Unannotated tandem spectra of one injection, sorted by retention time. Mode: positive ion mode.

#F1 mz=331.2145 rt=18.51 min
98.9826:61 119.0679:8 120.0630:5 263.1721:6 269.1610:7 277.2167:12 285.1313:7 287.1972:6 295.2047:7 296.2946:6 299.1400:7 301.1715:24 302.1763:10 311.2129:8 313.2150:6 314.1437:8 315.1765:9 316.2005:12 317.2148:5 329.0912:12 329.6519:6 331.2112:100

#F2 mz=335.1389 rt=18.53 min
93.0542:6 105.0706:13 115.0544:11 116.0414:13 117.0633:9 121.0620:40 122.0717:8 129.0750:7 147.0659:8 278.1239:10 281.1842:12 282.1848:7 294.1076:26 295.1022:7 299.1916:30 300.2011:7 307.1421:100 308.1479:15 317.2149:83 318.2151:12 319.2024:60 335.1375:96

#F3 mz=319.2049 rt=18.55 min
95.0880:40 106.0627:100 109.0923:66 110.0591:42 121.0617:47 124.0789:56 133.0752:51 134.0985:66 145.1004:42 146.0595:43 270.1370:41 271.1089:59 271.2019:42 272.1533:50 280.1990:78 287.1387:57 289.1018:47 299.1508:44 302.1734:61 303.0681:55 307.2156:43 317.3360:47

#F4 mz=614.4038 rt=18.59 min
258.1609:4 286.1548:4 385.2213:4 399.2391:5 411.2964:5 484.2894:12 485.2939:3 498.3075:22 499.3121:8 569.3805:14 570.3830:5 597.3746:100 598.3784:39 599.3813:7

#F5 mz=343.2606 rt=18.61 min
98.9810:100 105.0709:30 109.1005:14 117.0708:11 118.0705:19 119.0793:15 126.0675:12 127.8639:11 177.1518:10 187.1190:10 255.0907:11 267.1418:12 273.2065:12 279.1245:11 282.1486:11 283.2244:17 318.1960:13 325.2508:22 327.1998:13 331.2205:27 341.3005:23 343.2612:100

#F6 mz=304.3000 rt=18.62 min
91.0495:13 92.0575:1 106.0594:1 132.0778:1 288.1570:1 304.2997:100

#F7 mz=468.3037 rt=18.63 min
105.0614:10 106.0651:30 107.0800:10 117.0631:8 118.0628:100 132.0780:97 133.0851:12 134.0908:10 144.0770:15 145.0877:23 174.1303:72 307.1993:9 325.1381:15 347.2477:63 348.2631:11 380.2045:8 395.2887:21 397.3079:22 415.3215:64 466.3357:14 466.7041:8 468.3034:63

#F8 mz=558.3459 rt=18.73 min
331.1924:2 371.2253:6 372.2286:2 386.2293:2 387.2464:4 401.2527:2 487.2565:2 502.2732:3 512.2793:3 513.2803:4 514.2807:2 526.3029:2 527.2963:1 528.3029:25 529.2999:8 530.3193:2 531.2997:2 542.3178:9 543.3241:9 544.3345:7 545.3365:3 558.3448:100

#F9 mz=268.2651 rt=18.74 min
95.0921:21 96.0378:38 97.0626:40 97.9767:31 98.0527:35 106.0605:40 106.1357:10 109.0004:24 110.0522:23 115.0510:58 118.0615:51 121.0983:29 129.0714:34 134.0814:31 152.1055:20 157.0871:39 167.0852:30 168.0095:29 253.0725:30 268.2617:100

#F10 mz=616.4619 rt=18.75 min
117.0893:26 291.2110:15 319.1727:8 354.2218:8 373.2794:11 391.2895:15 399.2327:10 470.3008:12 489.3044:13 498.3010:21 499.3033:15 569.3752:18 570.3793:9 574.3784:12 579.3548:8 597.3725:100 598.3786:58 599.4256:77 600.4374:16 602.3945:60 614.4063:10 616.4536:45

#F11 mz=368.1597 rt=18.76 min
91.0452:14 117.0672:14 141.1112:14 142.0479:9 174.1315:10 181.0716:19 255.0795:49 256.0914:19 268.2627:100 273.1899:9 285.0316:10 322.1513:95 323.1555:24 325.1253:10 333.1904:17 335.2280:12 339.1712:17 348.2113:9 350.1656:15 353.2501:32 366.2567:18 368.1642:89

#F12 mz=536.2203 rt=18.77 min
111.0539:3 324.1576:7 338.1773:7 339.1835:57 340.1876:27 341.2024:5 353.2014:28 354.2090:28 355.2166:78 356.2180:27 357.2186:4 369.2316:82 370.2321:30 371.2363:6 372.1601:3 373.2676:3 379.1282:11 380.1413:3 387.1878:4 391.2899:4 534.2982:4 536.2183:100

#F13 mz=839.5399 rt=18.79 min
132.0989:24 309.2457:18 333.1923:17 338.2243:22 355.2178:26 411.2257:23 414.2754:20 419.1282:22 424.3030:55 425.2965:26 441.2243:47 445.2133:24 450.3160:47 452.3286:100 453.3353:20 478.8233:17 481.3303:23 483.0944:17 500.3243:17 600.3521:44 601.3423:53 722.4611:30

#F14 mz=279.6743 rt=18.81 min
96.0369:31 100.0766:29 109.1088:33 115.0551:28 117.0492:44 118.0641:76 121.0430:29 136.0719:27 144.0819:72 171.1035:41 182.0924:28 252.1335:48 253.1158:29 265.1567:100 266.1716:62 271.1139:28 272.1454:51 273.1642:82

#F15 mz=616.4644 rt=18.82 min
117.0921:30 291.2191:33 300.1762:9 309.2216:16 349.2596:16 350.2640:7 359.2364:11 367.2722:11 407.3000:22 425.3046:13 470.3144:8 483.3409:7 498.3045:17 569.3712:9 597.3698:61 598.3817:20 599.4363:72 600.4438:26 601.4360:10 602.3898:16 614.3304:10 616.4647:100

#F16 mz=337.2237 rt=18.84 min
91.0519:18 97.0576:9 106.0626:32 109.0585:7 117.0589:13 118.0634:25 119.0757:11 130.0605:25 132.0778:23 144.0784:12 145.0876:9 147.1142:7 158.0912:8 159.1014:8 174.1240:16 299.1609:12 301.1735:13 315.1818:14 317.2101:16 331.2164:100 332.2133:7 335.2217:19

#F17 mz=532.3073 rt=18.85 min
98.0036:3 99.0226:5 126.0356:9 316.1802:3 317.1812:3 338.1731:3 339.1926:12 340.1952:9 345.1155:3 345.2323:3 353.1929:7 354.1998:6 355.2132:13 363.3103:3 369.2328:20 371.2661:4 386.1718:3 484.4502:3 514.2963:13 515.3011:6 530.3463:5 532.3075:100

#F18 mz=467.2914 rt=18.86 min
99.0431:42 103.0594:12 105.0648:18 127.0393:100 174.1224:13 255.1905:66 260.0936:13 260.1584:15 302.1412:12 348.1613:12 367.2050:56 368.2081:12 369.1943:17 397.3068:38 398.3130:13 413.2914:25 415.3142:32 416.3041:21 420.2224:11 447.2222:20 464.2223:12 465.2278:26

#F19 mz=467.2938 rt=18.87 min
99.0407:62 100.0432:18 105.0687:12 127.0358:100 255.1909:52 261.0938:11 331.2225:10 344.1120:11 348.2449:8 367.2069:82 368.7042:9 369.2118:18 379.2934:14 397.3080:50 398.3086:13 413.3000:8 415.3220:26 416.3095:11 420.2211:18 429.3077:8 448.2813:8 465.2342:22

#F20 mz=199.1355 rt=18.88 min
91.0515:33 92.0527:20 93.0774:8 95.0818:21 97.0603:100 98.0624:9 103.0587:19 104.0495:7 105.0705:13 107.0866:46 110.0673:7 111.0442:19 114.0352:7 117.0368:7 119.0932:7 120.0909:8 121.0988:34 123.0701:10 125.0985:28 128.0603:8 139.1088:23 197.1228:7

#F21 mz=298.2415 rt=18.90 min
94.0664:59 95.0783:81 99.0233:69 100.0729:92 102.0897:53 105.0691:58 107.0872:50 109.1224:72 110.0953:45 111.0133:60 116.0541:50 119.0835:91 123.1361:44 140.0531:57 145.0687:62 256.2679:47 263.2157:69 266.1679:56 271.1072:47 280.2233:100 282.1363:60 283.0844:57

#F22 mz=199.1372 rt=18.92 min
91.0493:44 93.0645:30 95.0811:14 97.0616:100 98.0654:15 99.0444:5 103.0541:11 105.0688:29 107.0845:42 109.0646:12 111.0750:14 113.0545:6 115.0434:7 119.0832:8 121.0985:35 123.1024:3 125.0842:8 130.0573:3 139.1110:34 140.1148:6

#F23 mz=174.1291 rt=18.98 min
91.0503:29 103.0453:59 106.0628:42 114.0547:42 115.0583:44 116.9931:15 117.0953:39 118.0609:100 130.0657:53 132.0700:16 134.0610:36 144.0782:42 145.8828:5

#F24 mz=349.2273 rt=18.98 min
91.0517:4 105.0689:4 106.0650:32 117.0567:27 118.0622:85 119.0665:7 120.0754:4 130.0628:16 131.0691:14 132.0799:100 133.0809:11 144.0797:31 145.0891:20 146.0975:4 158.0938:13 159.1045:21 174.1289:57 175.1368:6 319.1132:5 333.1976:9 347.1086:5 347.2025:4

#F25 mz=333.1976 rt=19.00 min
91.0473:2 106.0643:2 117.0537:4 118.0648:15 130.0667:2 132.0777:6 160.0770:2 259.1201:3 271.1145:4 272.1316:6 273.1291:7 279.1388:2 285.1309:4 286.1446:8 287.1570:13 288.1537:2 299.1598:3 301.1659:4 302.1784:8 315.1800:2 331.2109:4 333.1968:100

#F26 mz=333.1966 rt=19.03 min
105.0665:2 115.0535:2 117.0540:7 118.0648:17 119.0684:4 130.0629:4 132.0780:4 259.1196:5 271.1261:3 272.1299:10 273.1346:3 274.1500:1 285.1435:2 286.1438:10 287.1547:22 288.1570:4 299.1432:2 301.1627:5 302.1765:5 315.1776:2 331.2052:2 333.1970:100

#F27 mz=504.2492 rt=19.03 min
118.0630:11 132.0809:2 158.1005:4 272.1271:2 273.1357:2 275.1535:3 285.1311:2 286.1361:7 287.1541:8 288.1524:2 291.0897:2 302.1824:3 315.1917:2 333.1955:50 334.1989:9 389.2591:8 422.1752:3 488.3089:11 489.3070:3 490.2753:4 491.2840:2 504.2496:100

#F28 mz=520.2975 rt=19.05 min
118.0635:11 329.2032:11 333.2143:8 335.2107:16 359.2491:19 361.2307:7 373.1818:9 390.1673:9 403.1887:11 417.1806:9 418.1866:26 433.2149:13 434.2141:7 449.1958:11 462.2151:12 464.2322:100 465.2396:31 466.2459:8 474.2440:16 502.2811:10 518.3301:15 520.2901:58

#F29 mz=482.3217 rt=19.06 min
95.0797:32 103.0495:23 105.0651:25 106.0596:26 118.0608:32 132.0767:39 301.1678:39 310.0418:27 314.0995:100 341.1997:24 345.1513:28 371.3082:27 388.2697:34 398.0656:36 411.2850:78 427.3230:24 429.2957:40 448.3101:24 464.2579:29 465.2304:27 480.1573:81 480.2489:41

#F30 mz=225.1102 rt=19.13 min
93.0585:5 100.1093:3 104.0502:5 106.0639:16 108.0547:4 115.0535:100 116.0569:12 117.0572:5 118.0593:6 119.0755:5 129.0501:4 130.0627:4 135.1089:4 140.0460:7 141.0679:7 142.0742:5 144.0815:5 158.0982:4 168.0787:4 205.0708:4 206.0902:5 207.0924:5

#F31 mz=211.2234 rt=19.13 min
91.0459:7 93.0376:6 94.0645:5 95.0440:9 97.0416:5 98.0581:19 99.0827:19 101.0553:8 105.0720:6 106.0695:6 107.0955:7 108.0725:10 109.0389:10 113.0721:9 115.0546:100 116.0575:14 125.0784:7 135.1077:8 141.0581:18 155.1519:9 167.0567:16 169.0801:8

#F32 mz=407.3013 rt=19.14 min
105.0670:7 106.0646:5 117.0658:6 119.0814:7 126.0454:5 130.1543:6 271.2194:100 272.2281:6 325.2525:27 326.2600:8 335.2367:7 353.2520:12 355.2677:13 370.2125:5 371.2582:87 372.2553:19 373.2609:14 375.2932:6 389.2701:24 390.2823:6 391.2804:9 405.2905:16

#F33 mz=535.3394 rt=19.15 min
105.0691:93 110.0579:15 111.0455:14 118.0611:14 132.0829:19 308.0882:14 329.1252:17 331.2031:17 337.2462:19 343.1945:15 347.2451:76 348.2448:29 348.3380:15 355.2585:100 369.2416:17 370.2210:19 373.2662:19 376.2193:16 379.1342:29 415.2680:15 428.1296:17 533.3378:36

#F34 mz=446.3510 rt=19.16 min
105.0628:7 271.0700:2 274.1477:3 275.1560:4 276.1586:2 302.1615:4 318.1907:2 339.1835:3 358.2238:7 359.2374:15 371.2584:3 374.2573:41 375.2661:7 399.1627:2 409.2209:3 412.2220:3 413.2090:4 414.2554:3 429.2538:3 430.3118:6 431.2370:2 446.3473:100

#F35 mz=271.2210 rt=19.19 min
91.0505:93 95.0736:51 96.0566:68 103.0476:77 105.0627:51 106.0658:42 107.0767:47 109.1187:74 115.0701:82 116.0470:93 117.0658:42 120.0446:84 130.0425:53 130.1729:70 140.0449:84 155.0923:33 175.1029:63 214.1452:63 246.1267:51 255.0751:89 258.1505:100 259.1124:61

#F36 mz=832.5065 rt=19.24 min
105.0674:35 229.1697:22 273.1321:22 350.2606:23 355.0776:23 391.2037:23 403.1447:32 424.3035:77 425.3186:36 428.3274:24 443.4257:25 445.2485:24 446.4461:23 448.2328:31 452.3308:26 473.9505:23 475.8805:26 537.3167:23 815.4302:23 816.4696:25 817.4408:27 832.5121:100

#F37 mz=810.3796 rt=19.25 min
281.1039:14 338.1014:12 353.2493:9 376.2545:13 378.2343:11 386.1874:13 392.2623:10 402.3174:21 403.3012:26 408.1202:10 408.2755:16 409.2770:11 422.1469:13 422.2866:25 424.3073:100 425.3042:36 431.1822:23 451.1364:13 452.0857:10 459.2668:9 468.3227:18 499.2197:10

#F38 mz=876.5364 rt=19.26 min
299.2560:39 323.2157:27 370.1136:30 381.2137:30 402.3184:94 420.2729:27 424.2966:100 446.2777:83 460.2977:41 462.1739:31 468.3422:33 488.2996:32 489.2516:38 500.2429:28 502.2321:28 507.2729:30 535.3191:30 542.2649:36 547.3909:30 590.1914:31 637.3113:30 709.3835:28

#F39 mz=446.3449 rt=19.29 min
105.0679:27 129.0735:16 132.0971:24 257.1076:12 262.2218:14 268.1941:14 272.1855:34 273.1926:15 279.2315:30 326.1511:13 329.2083:14 338.3006:21 364.3234:100 365.3200:35 371.2472:16 392.3187:29 410.3288:46 411.3344:22 413.3096:17 427.2818:12 431.3044:18 444.2453:20

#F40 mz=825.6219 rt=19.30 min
311.2172:6 424.3029:100 425.3083:55 426.3068:11

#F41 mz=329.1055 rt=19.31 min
96.0397:7 100.0734:7 103.0596:8 105.0676:15 115.0546:7 118.0382:9 121.9931:8 132.0836:7 157.0750:8 169.0800:8 257.1254:7 275.0334:7 291.6819:10 295.1946:11 297.2200:7 298.6714:8 300.1176:7 300.6851:8 302.1412:7 311.1836:12 313.1592:13 329.1032:100

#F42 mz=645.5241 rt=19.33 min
105.0656:24 121.0785:10 130.0328:10 130.1568:100 255.2452:79 285.2443:21 295.2537:11 303.2449:27 319.1745:14 323.1771:13 333.2007:15 355.2550:39 357.2008:15 361.2404:13 391.2601:10 426.7398:10 456.2458:9 469.2472:14 591.4481:11 630.2875:9 643.2024:14 643.3656:31

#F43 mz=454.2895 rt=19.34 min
269.0609:4 270.0652:5 279.1386:5 284.1154:2 296.0774:2 312.1166:7 313.1255:4 340.1523:4 354.1611:11 355.1610:4 356.1649:3 363.2990:5 364.3004:2 381.3151:2 383.2846:2 399.3266:4 400.3287:5 401.2868:3 417.3227:3 439.2316:2 452.3256:8 454.2864:100

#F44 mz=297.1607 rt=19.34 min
97.0031:9 104.0454:10 106.0652:14 116.0551:27 124.0215:22 132.0358:9 141.0734:11 154.0387:11 156.1343:19 215.2084:11 254.1723:11 260.1483:14 267.1687:15 268.0522:9 279.0752:9 279.2358:14 280.0935:16 281.1247:10 287.1599:16 292.9843:10 295.2063:28 297.1587:100

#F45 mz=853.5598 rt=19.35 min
107.0770:16 260.1300:15 263.0679:19 275.2066:16 301.1722:11 338.3847:10 339.1213:11 402.3097:34 407.1867:10 422.2665:20 424.2989:100 425.3210:16 446.2793:12 447.1997:13 452.3374:62 453.3281:43 468.3372:10 482.3312:13 495.3210:11 515.2137:10 535.2162:10 645.1938:14

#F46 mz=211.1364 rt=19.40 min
91.0579:19 95.0471:35 97.0695:21 98.0602:33 99.0408:16 103.0566:21 105.0655:74 107.0485:45 107.1108:18 108.0532:15 109.0723:20 113.0255:39 114.0890:26 115.0511:100 119.0826:16 121.0639:20 123.0501:32 123.1074:16 127.0341:20 140.0441:18 168.0807:17 211.1326:23

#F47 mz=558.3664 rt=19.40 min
103.0634:16 105.0692:57 120.0801:31 121.0659:17 342.2116:12 346.2120:31 360.2283:29 361.2315:23 371.2404:25 411.2997:22 431.3069:19 445.2848:30 459.2908:54 460.3122:18 470.2230:14 484.2280:14 487.2939:16 500.2666:22 523.3860:34 530.3705:22 542.3774:24 558.3645:100

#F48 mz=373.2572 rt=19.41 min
95.0851:22 97.0225:11 102.0978:11 105.0638:29 117.0598:20 119.0811:18 134.1009:13 174.1360:13 269.1240:11 271.0702:29 272.0613:12 287.1647:16 313.2022:25 314.1705:14 326.1642:12 330.0657:12 339.1926:11 355.2617:100 356.1472:12 356.2567:39 357.2151:13 371.2096:75

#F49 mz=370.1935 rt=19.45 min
91.0512:5 105.0648:7 118.0594:3 136.0727:3 256.0586:3 258.0860:3 268.2694:6 270.0661:17 286.8692:3 289.1414:5 298.1285:4 312.1211:7 314.1365:3 317.1702:3 329.1952:4 347.2460:7 350.1904:4 351.2068:3 355.2656:21 368.1367:3 368.3237:9 370.1932:100

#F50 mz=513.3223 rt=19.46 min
98.0943:8 103.0468:15 105.0681:100 107.0801:6 119.0834:13 121.0610:27 133.0778:9 304.1563:9 308.2224:8 317.1413:6 347.2409:7 357.2731:17 371.2136:8 380.3304:57 401.2461:8 413.2630:13 414.2698:6 441.2624:7 468.2485:9 483.2614:8 494.2693:7 511.2870:10

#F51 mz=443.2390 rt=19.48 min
105.0666:1 119.0814:1 155.1564:2 177.0084:1 262.0815:1 273.2191:1 276.1392:1 277.1496:1 289.1325:1 314.0713:1 339.2022:1 361.1485:1 364.3329:2 365.3141:1 409.1806:1 410.3149:2 423.2000:1 424.3137:1 425.2948:1 427.2716:2 441.2577:2 443.2359:100

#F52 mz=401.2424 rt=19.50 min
105.0681:22 106.0636:35 117.0555:20 118.0629:90 119.0675:12 130.0628:8 131.0690:14 132.0795:100 133.0884:11 144.0818:30 145.0904:12 158.1003:14 159.1011:11 174.1292:70 175.1298:10 338.3013:18 339.3043:9 355.2604:69 356.2683:15 366.2963:10 384.3075:9 401.2369:27

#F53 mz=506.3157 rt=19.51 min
105.0708:6 118.0636:23 268.1262:4 271.1208:4 287.1627:14 302.1686:13 315.1916:4 331.2141:13 333.1969:100 334.1987:22 349.1903:4 371.2332:6 387.2854:6 389.2529:15 403.1867:5 488.1872:5 488.3146:11 489.3133:8 490.2902:17 491.2784:5 504.3055:7 506.3099:19

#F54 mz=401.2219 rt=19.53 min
91.0494:8 105.0676:6 106.0653:19 107.0579:7 115.0505:6 117.0556:27 118.0638:89 119.0680:7 130.0640:16 131.0706:10 132.0820:100 133.0863:11 144.0805:31 145.0887:17 158.0960:7 159.1014:11 174.1292:53 338.3008:28 339.3127:6 355.2569:13 366.3031:14 384.3018:7

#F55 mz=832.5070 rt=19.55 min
105.0687:39 121.0621:26 269.1691:10 300.1622:11 333.1998:12 355.2744:11 389.2809:9 402.2337:11 415.2004:38 416.2172:10 424.2867:26 426.3109:9 434.1763:10 443.2271:22 445.2417:22 446.2854:24 447.2900:22 463.1909:12 485.2997:9 815.4937:18 816.4844:48 832.5038:100

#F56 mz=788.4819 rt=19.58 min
91.0466:4 105.0703:22 106.0685:5 121.0644:13 131.0885:5 311.2375:4 313.1748:4 354.2137:3 360.1325:3 361.2203:5 390.2108:4 424.2990:24 425.2982:6 436.3042:3 437.1837:4 441.2583:5 498.1868:4 771.2842:3 771.4457:32 772.4500:20 773.4501:5 788.4780:100

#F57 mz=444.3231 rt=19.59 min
103.0556:4 105.0657:21 130.1580:7 315.1741:100 316.1785:19 317.1864:4 444.3203:60

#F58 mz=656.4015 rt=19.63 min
105.0677:40 106.0706:6 121.0631:29 269.1602:8 283.1699:4 313.1731:8 317.2723:5 323.2026:5 347.2447:5 357.1994:4 396.1687:4 397.2248:4 403.2311:5 445.2538:6 447.2736:4 535.3201:4 595.3550:5 639.3686:100 640.3721:28 641.3735:9 654.3816:4 656.4022:67

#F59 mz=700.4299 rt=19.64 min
105.0695:24 106.0696:5 121.0629:16 269.1534:7 284.1327:3 307.1942:3 313.1872:5 341.1856:4 357.3051:3 385.2155:3 386.2116:4 397.2338:3 413.2577:6 414.2703:4 429.2560:3 579.3435:10 639.3812:3 683.4058:39 684.3958:16 685.3992:7 698.4268:5 700.4247:100

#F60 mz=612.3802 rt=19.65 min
105.0714:61 121.0606:22 269.1601:21 307.2151:15 313.1822:16 319.1963:16 335.2264:9 385.2147:16 399.2402:23 401.2195:14 445.2504:14 491.2874:27 492.2897:9 498.3046:25 499.3136:15 512.3265:10 583.3962:14 584.3970:12 595.3457:100 596.3490:33 597.3599:10 612.3798:79

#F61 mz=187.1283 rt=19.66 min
88.0194:37 98.0345:38 101.0169:35 104.0603:46 106.0772:28 110.0552:28 115.0563:36 117.0679:25 127.0452:30 130.0630:65 142.0621:38 145.0839:100 146.0975:28 148.0825:35 173.0858:34

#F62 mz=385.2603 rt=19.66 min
91.0462:50 95.0892:59 106.0795:38 144.0608:41 278.0538:40 288.1740:51 294.1260:38 309.0898:65 316.1269:54 323.0730:46 323.2213:46 334.2457:48 342.2105:38 350.1893:87 351.1867:51 351.3036:65 355.1906:38 357.2405:47 365.2415:41 366.0837:44 369.2342:100 383.2455:51

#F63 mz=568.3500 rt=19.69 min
91.0495:6 105.0709:43 109.0277:6 121.0650:15 131.0698:6 133.0811:9 269.1520:7 353.2082:7 355.2443:61 369.2504:6 371.2368:8 373.2606:100 374.2591:15 385.2633:35 403.2337:9 445.2606:7 447.2585:31 551.3170:43 552.3163:11 553.3526:7 565.3454:6 568.3453:35

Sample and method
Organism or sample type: Bacteria (unidentified marine isolate)
Instrument: micrOTOF-Q II
Extract: ethyl acetate
Medium: A1 liquid medium
Insecticidal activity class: C
Method: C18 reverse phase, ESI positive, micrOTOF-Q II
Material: bacterial culture extract
Setting: cnidarian-associated
Project: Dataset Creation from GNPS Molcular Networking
